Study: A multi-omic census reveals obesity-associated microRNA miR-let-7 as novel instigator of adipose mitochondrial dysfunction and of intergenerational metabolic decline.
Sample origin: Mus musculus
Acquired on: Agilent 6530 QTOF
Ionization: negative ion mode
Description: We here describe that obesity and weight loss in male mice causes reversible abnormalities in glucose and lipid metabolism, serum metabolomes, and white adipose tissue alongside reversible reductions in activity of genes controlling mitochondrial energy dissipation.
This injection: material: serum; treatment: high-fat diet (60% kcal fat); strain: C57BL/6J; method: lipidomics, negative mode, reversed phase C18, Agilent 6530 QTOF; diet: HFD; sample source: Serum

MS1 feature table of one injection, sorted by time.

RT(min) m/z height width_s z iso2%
6.48 912.544 1.6e3 9 1 -
6.48 888.564 1.6e3 5 1 -
6.48 934.549 1.1e3 5 1 -
6.49 1022.573 3.1e3 9 1 28
6.49 1104.576 1.5e3 9 1 -
6.49 852.631 1.5e3 9 1 -
6.49 654.570 1.4e3 9 - -
6.49 627.553 1.3e3 6 - -
6.50 860.604 2.7e3 3 - -
6.50 600.510 2.3e3 6 1 39
6.50 288.022 1.7e3 7 - -
6.50 678.529 1.5e3 6 1 -
6.50 1080.569 1.4e3 9 1 46
6.50 1016.558 1.4e3 9 1 -
6.50 992.552 1.3e3 9 1 -
6.50 1098.558 1.2e3 9 1 -
6.50 998.568 3.3e3 7 1 34
6.50 291.198 2.8e3 62 - -
6.50 269.089 2.1e3 60 - -
6.50 1118.665 1.6e3 10 1 -
6.50 875.646 1.5e3 11 - -
6.50 1093.685 1.1e3 14 - -
6.51 1036.642 2.8e3 11 1 -
6.51 335.218 1.2e3 25 - -
6.52 800.567 2.0e3 7 1 -
6.52 755.585 2.0e3 6 - -
6.52 319.229 1.4e3 44 - -
6.52 880.647 1.3e3 11 1 -
6.53 121.030 2.1e3 35 - -
6.55 956.659 2.2e3 10 - -
6.55 225.009 1.8e3 4 - -
6.55 1060.643 1.8e3 8 - -
6.55 826.639 1.6e3 8 - -
6.55 667.595 1.5e3 11 - -
6.55 157.084 1.1e3 10 - -
6.55 1002.642 1.5e3 6 - -
6.55 932.684 1.2e3 14 1 -
6.55 879.650 1.2e3 11 - -
6.56 794.572 1.9e3 9 1 -
6.56 563.465 1.6e3 5 - -
6.56 294.179 1.5e3 33 - -
6.57 862.635 2.2e3 9 1 -
6.58 860.618 3.5e3 2 - -
6.58 957.665 1.2e3 5 1 -
6.58 1061.647 1.1e3 6 - -
6.59 899.652 2.7e3 12 - -
6.59 337.232 2.0e3 20 - -
6.59 241.216 1.7e3 36 - -
6.59 581.426 1.5e3 7 1 -
6.59 297.082 1.4e3 11 - -
6.60 283.032 2.1e3 34 - -
6.60 202.029 1.3e3 5 - -
6.60 869.643 2.1e3 7 - -
6.61 821.627 2.7e3 9 1 51
6.61 1173.687 2.0e3 9 1 -
6.61 1167.668 1.5e3 10 - -
6.62 171.135 1.1e3 5 - -
6.63 1091.685 3.4e3 8 1 -
6.63 1003.661 3.0e3 8 1 29
6.63 1085.668 2.0e3 8 1 31
6.63 179.056 1.9e3 25 - -
6.63 1249.668 1.2e3 8 1 -
6.64 948.674 3.8e3 7 1 -
6.64 832.644 2.6e3 9 - -
6.64 253.030 1.9e3 28 - -
6.64 288.014 1.5e3 4 - -
6.64 950.656 1.1e3 7 - -
6.65 852.650 1.4e3 11 1 -
6.65 723.526 1.8e3 7 1 -
6.65 475.209 1.5e3 33 - -
6.66 719.527 1.4e3 8 - -
6.66 365.031 1.4e3 24 - -
6.67 805.612 2.0e3 9 - -
6.67 704.557 1.9e3 9 1 -
6.68 915.657 2.4e3 8 - -
6.68 888.680 1.8e3 7 - -
6.68 1030.683 1.5e3 8 - -
6.68 700.530 1.4e3 5 - -
6.68 816.611 1.4e3 5 - -
6.69 890.689 3.1e3 8 1 -
6.69 850.643 2.7e3 9 1 -
6.69 743.530 1.6e3 4 1 -
6.69 1111.687 1.5e3 4 - -
6.69 466.308 1.4e3 13 - -
6.69 101.020 1.2e3 9 - -
6.70 836.634 3.2e3 8 1 54
6.70 797.653 2.9e3 8 - -
6.70 389.288 1.7e3 39 - -
6.70 818.593 1.3e3 9 - -
6.70 833.641 1.2e3 9 - -
6.70 956.685 1.2e3 9 - -
6.70 804.612 3.5e3 9 - -
6.70 1029.680 2.3e3 8 - -
6.70 699.521 2.3e3 10 - -
6.70 179.055 2.2e3 17 - -
6.70 288.012 1.4e3 11 - -
6.70 1194.687 1.3e3 8 - -
6.70 292.021 1.2e3 3 - -
6.71 930.649 2.3e3 8 - -
6.71 1111.680 1.8e3 9 1 -
6.71 931.664 1.6e3 8 - -
6.71 234.975 1.5e3 29 - -
6.71 401.138 1.4e3 29 - -
6.72 113.071 2.1e3 17 - -
6.72 884.656 1.9e3 7 1 -
6.72 269.246 1.4e3 11 - -
6.72 447.034 1.3e3 36 - -
6.72 225.011 1.3e3 2 - -
6.73 1117.699 2.7e3 9 1 -
6.73 755.581 1.8e3 10 - -
6.73 1193.685 1.4e3 10 - -
6.74 197.049 2.3e3 87 - -
6.74 936.674 2.1e3 8 1 -
6.74 788.559 1.6e3 8 - -
6.74 1199.703 1.5e3 9 - -
6.75 101.001 2.0e3 37 - -
6.75 884.671 1.8e3 6 - -
6.75 940.670 3.7e3 8 1 -
6.75 876.644 1.4e3 3 1 -
6.75 381.373 1.2e3 22 - -
6.75 917.704 1.1e3 8 - -
6.76 886.695 3.7e3 6 1 -
6.76 968.700 2.9e3 7 1 44
6.76 889.676 1.6e3 12 - -
6.76 656.580 1.4e3 8 - -
6.76 608.559 1.2e3 15 - -
6.77 908.659 3.4e3 8 1 -
6.77 764.558 1.4e3 9 1 92
6.77 834.615 1.3e3 5 - -
6.78 138.019 1.3e3 35 - -
6.78 870.632 1.3e3 9 - -
6.78 750.556 1.2e3 5 - -
6.79 862.654 3.6e3 9 1 -
6.79 611.579 2.6e3 8 1 -
6.79 916.702 1.9e3 6 - -
6.79 810.564 1.7e3 7 1 -
6.79 700.600 1.7e3 5 1 -
6.79 253.031 1.4e3 31 - -
6.79 233.029 1.2e3 8 - -
6.79 160.060 1.2e3 54 - -
6.80 400.145 3.0e3 61 - -
6.80 646.552 2.7e3 7 1 43
6.80 224.027 2.6e3 3 - -
6.80 666.602 2.2e3 12 - -
6.80 790.573 1.4e3 10 1 -
6.81 335.031 1.7e3 7 - -
6.82 673.574 1.6e3 7 1 -
6.82 477.390 1.6e3 11 - -
6.82 944.663 1.1e3 6 - -
6.83 340.124 2.0e3 45 - -
6.83 353.205 1.9e3 62 - -
6.83 912.665 1.8e3 16 - -
6.83 894.605 1.4e3 4 - -
6.83 417.035 1.3e3 25 - -
6.84 766.575 2.2e3 7 1 -
6.84 225.011 1.5e3 8 - -
6.84 423.136 1.3e3 9 - -
6.84 470.031 1.2e3 25 - -
6.84 101.004 2.0e3 9 - -
6.84 876.663 1.7e3 17 - -
6.84 976.588 1.2e3 7 - -
6.85 499.170 1.9e3 39 - -
6.85 409.309 1.4e3 64 - -
6.85 482.150 1.4e3 42 - -
6.85 667.602 1.1e3 12 - -
6.86 422.132 2.3e3 24 - -
6.86 155.000 2.0e3 37 - -
6.86 300.009 1.7e3 26 - -
6.86 640.583 1.7e3 13 - -
6.86 956.661 1.7e3 5 - -
6.86 358.997 1.6e3 35 - -
6.86 203.027 1.5e3 18 - -
6.86 423.143 1.4e3 11 - -
6.87 276.992 3.0e3 142 - -
6.87 421.156 2.6e3 71 - -
6.87 337.231 1.8e3 21 - -
6.88 875.661 3.5e3 10 - -
6.88 676.584 3.0e3 8 1 -
6.88 309.175 2.5e3 63 - -
6.88 341.110 2.5e3 44 - -
6.88 376.100 2.1e3 18 - -
6.88 403.002 1.3e3 21 - -
6.89 221.001 1.5e3 10 - -
6.89 430.157 1.4e3 13 - -
6.89 311.168 1.4e3 18 - -
6.89 804.595 1.1e3 4 - -
6.89 447.033 1.2e3 7 - -
6.90 623.570 2.0e3 9 1 -
6.90 750.579 1.3e3 9 - -
6.90 241.216 1.3e3 59 - -
6.91 696.604 3.3e3 8 1 24
6.92 695.534 3.2e3 6 - -
6.92 860.580 2.1e3 2 1 -
6.92 223.180 1.2e3 7 - -
6.93 288.018 1.6e3 12 - -
6.93 321.000 1.5e3 25 - -
6.93 636.591 1.4e3 7 1 -
6.94 203.100 1.1e3 19 - -
6.96 858.661 3.1e3 10 - -
6.96 664.588 1.6e3 13 1 -
6.98 904.694 3.5e3 8 1 -
6.98 113.070 2.6e3 5 - -
6.98 520.908 2.1e3 2 - -
6.98 656.886 1.4e3 4 - -
6.98 792.858 1.4e3 15 - -
6.98 221.003 1.2e3 5 - -
6.99 1023.696 1.7e3 11 1 -
6.99 873.011 1.4e3 13 - -
6.99 872.913 1.2e3 6 - -
6.99 1006.678 2.2e3 8 1 -
6.99 946.655 2.2e3 8 1 -
6.99 906.666 1.9e3 9 - -
6.99 883.662 1.7e3 14 - -
6.99 957.700 1.3e3 9 - -
6.99 945.627 1.1e3 3 - -
7.00 1173.760 3.4e3 6 1 45
7.00 841.634 2.4e3 9 - -
7.00 1566.298 1.5e3 5 1 -
7.00 901.656 1.4e3 7 - -
7.00 786.662 1.4e3 9 - -
7.00 1076.838 1.3e3 8 1 -
7.01 910.659 3.1e3 9 1 -
7.01 862.600 2.8e3 6 - -
7.02 882.659 3.3e3 11 - -
7.02 907.666 1.2e3 12 - -
7.03 850.653 2.0e3 9 1 -
7.03 956.698 2.0e3 9 - -
7.04 901.667 1.3e3 6 - -
7.04 856.662 1.3e3 7 - -
7.04 155.026 1.2e3 8 - -
7.04 195.082 1.1e3 5 - -
7.05 852.653 1.2e3 11 - -
7.06 900.684 2.6e3 5 - -
7.06 884.664 1.9e3 6 - -
7.06 240.096 1.1e3 8 - -
7.07 969.650 2.6e3 8 - -
7.07 867.650 1.5e3 8 - -
7.07 352.212 1.4e3 95 - -
7.08 754.575 3.5e3 6 - -
7.08 890.669 3.4e3 8 1 22
7.08 811.671 2.3e3 8 - -
7.08 885.581 1.7e3 8 - -
7.08 725.546 1.3e3 7 - -
7.08 885.684 1.2e3 14 - -
7.08 714.619 1.1e3 10 - -
7.08 812.663 2.9e3 8 1 -
7.08 655.603 2.2e3 5 - -
7.08 220.999 1.4e3 4 - -
7.09 908.672 1.5e3 14 1 -
7.09 422.138 1.4e3 6 - -
7.09 653.491 1.4e3 3 - -
7.09 233.031 1.3e3 3 - -
7.09 768.599 1.3e3 16 - -
7.10 884.577 3.3e3 4 - -
7.10 701.533 2.2e3 6 - -
7.10 702.587 1.6e3 7 - -
7.11 721.544 2.8e3 7 1 -
7.11 203.028 1.3e3 8 - -
7.12 745.544 1.5e3 5 - -
7.12 269.243 1.3e3 22 - -
7.13 121.031 2.1e3 72 - -
7.13 677.519 1.6e3 6 - -
7.13 219.008 1.2e3 3 - -
7.13 838.593 2.7e3 8 1 -
7.13 716.597 1.6e3 11 1 -
7.13 1024.581 1.2e3 7 1 -
7.14 722.626 2.4e3 7 - -
7.14 662.604 1.7e3 7 1 -
7.14 698.593 1.1e3 7 - -
7.14 447.034 1.1e3 9 - -
7.15 880.662 1.8e3 7 1 -
7.15 738.586 1.6e3 9 - -
7.15 723.617 1.4e3 7 - -
7.16 624.591 2.1e3 8 1 -
7.16 409.403 1.7e3 18 - -
7.16 319.229 1.5e3 29 - -
7.16 1050.601 1.4e3 8 - -
7.16 740.634 1.3e3 9 - -
7.16 840.596 1.3e3 8 - -
7.16 159.076 1.2e3 7 - -
7.16 690.581 1.1e3 7 1 -
7.17 681.619 3.2e3 11 - -
7.17 684.612 3.2e3 8 1 -
7.17 113.071 2.4e3 6 - -
7.17 217.122 2.2e3 7 - -
7.17 223.140 1.9e3 4 - -
7.17 776.601 1.4e3 8 - -
7.17 660.572 1.2e3 6 - -
7.17 233.027 1.1e3 4 - -
7.17 139.007 1.1e3 8 - -
7.18 944.602 2.8e3 7 - -
7.18 794.614 1.5e3 14 1 -
7.18 690.596 1.3e3 7 - -
7.18 134.046 1.3e3 52 - -
7.18 325.181 1.2e3 15 - -
7.18 376.100 1.9e3 23 - -
7.19 1026.599 2.4e3 8 1 -
7.19 828.591 1.2e3 3 - -
7.19 865.603 1.2e3 2 - -
7.19 1020.579 1.1e3 8 - -
7.20 682.605 3.0e3 13 1 -
7.20 945.602 1.8e3 6 - -
7.20 337.228 1.7e3 8 - -
7.20 638.571 1.5e3 9 1 -
7.20 1108.604 1.5e3 8 1 -
7.20 155.028 1.3e3 7 - -
7.21 174.001 1.7e3 39 - -
7.21 397.224 1.3e3 14 - -
7.21 1197.755 1.3e3 9 1 -
7.21 130.944 1.2e3 19 - -
7.22 309.173 2.5e3 43 - -
7.22 898.678 1.8e3 3 - -
7.22 423.141 1.1e3 4 - -
7.23 785.663 1.6e3 6 - -
7.23 202.031 1.4e3 26 - -
7.23 900.675 1.6e3 9 1 -
7.23 409.309 1.6e3 16 - -
7.23 311.170 1.3e3 8 - -
7.24 423.146 1.3e3 4 - -
7.24 233.031 1.1e3 4 - -
7.25 219.005 1.2e3 4 - -
7.25 612.999 1.1e3 6 - -
7.26 572.429 1.7e3 7 1 -
7.27 710.626 2.9e3 9 1 -
7.27 764.602 1.2e3 12 1 -
7.28 888.612 1.5e3 7 - -
7.28 898.687 1.4e3 2 - -
7.28 181.068 1.4e3 12 - -
7.28 650.605 1.4e3 10 - -
7.28 138.020 1.4e3 31 - -
7.29 359.000 1.4e3 5 - -
7.29 401.135 1.3e3 16 - -
7.29 1120.715 1.1e3 12 - -
7.30 340.124 1.6e3 44 - -
7.30 225.015 1.4e3 7 - -
7.30 297.082 1.3e3 26 - -
7.30 221.005 1.3e3 7 - -
7.31 101.004 1.9e3 9 - -
7.31 150.999 1.6e3 54 - -
7.31 375.178 1.4e3 47 - -
7.31 171.098 1.2e3 5 - -
7.32 1201.719 1.2e3 9 1 -
7.32 849.659 1.2e3 9 1 -
7.32 879.671 1.1e3 9 - -
7.33 1037.710 3.0e3 8 1 22
7.33 697.545 2.3e3 7 - -
7.33 1119.714 1.7e3 9 - -
7.33 918.717 1.5e3 9 - -
7.34 860.672 3.2e3 10 1 -
7.34 970.714 2.4e3 7 - -
7.34 888.705 2.4e3 6 1 -
7.34 916.707 2.1e3 8 1 -
7.34 876.704 1.6e3 9 - -
7.35 337.226 1.5e3 10 - -
7.35 288.015 1.4e3 7 - -
7.35 321.003 1.3e3 19 - -
7.35 134.046 1.2e3 17 - -
7.36 864.662 2.9e3 8 - -
7.36 942.685 2.4e3 8 1 -
7.36 887.698 2.0e3 8 - -
7.36 866.668 1.7e3 8 - -
7.36 269.246 1.3e3 24 - -
7.36 856.918 1.2e3 2 - -
7.37 878.669 1.9e3 8 - -
7.37 181.070 1.5e3 13 - -
7.37 971.715 1.4e3 8 - -
7.37 797.034 1.1e3 2 - -
7.38 113.070 2.5e3 40 - -
7.38 865.666 1.8e3 9 - -
7.38 499.169 1.7e3 20 - -
7.38 155.028 1.2e3 10 - -
7.39 233.028 1.6e3 11 - -
7.39 854.703 1.5e3 5 - -
7.39 159.076 1.2e3 3 - -
7.39 423.140 1.2e3 10 - -
7.41 130.942 1.3e3 3 - -
7.42 233.031 1.4e3 7 - -
7.42 409.309 1.3e3 35 - -
7.42 202.033 1.3e3 5 - -
7.42 737.597 1.2e3 8 - -
7.42 630.557 1.1e3 8 1 -
7.44 708.608 3.2e3 13 1 -
7.44 827.679 2.6e3 7 - -
7.44 321.002 1.5e3 16 - -
7.44 219.002 1.5e3 4 - -
7.45 253.031 1.4e3 16 - -
7.45 225.011 1.4e3 4 - -
7.46 808.646 1.5e3 6 - -
7.46 401.135 1.2e3 26 - -
7.47 695.634 1.8e3 10 - -
7.47 730.623 1.2e3 11 - -
7.47 376.100 1.9e3 27 - -
7.47 337.232 1.5e3 10 - -
7.47 697.584 1.1e3 2 - -
7.49 798.596 3.0e3 7 - -
7.49 223.140 2.1e3 16 - -
7.49 358.997 1.7e3 39 - -
7.49 240.097 1.1e3 7 - -
7.50 684.611 2.7e3 8 1 -
7.50 729.638 2.6e3 11 - -
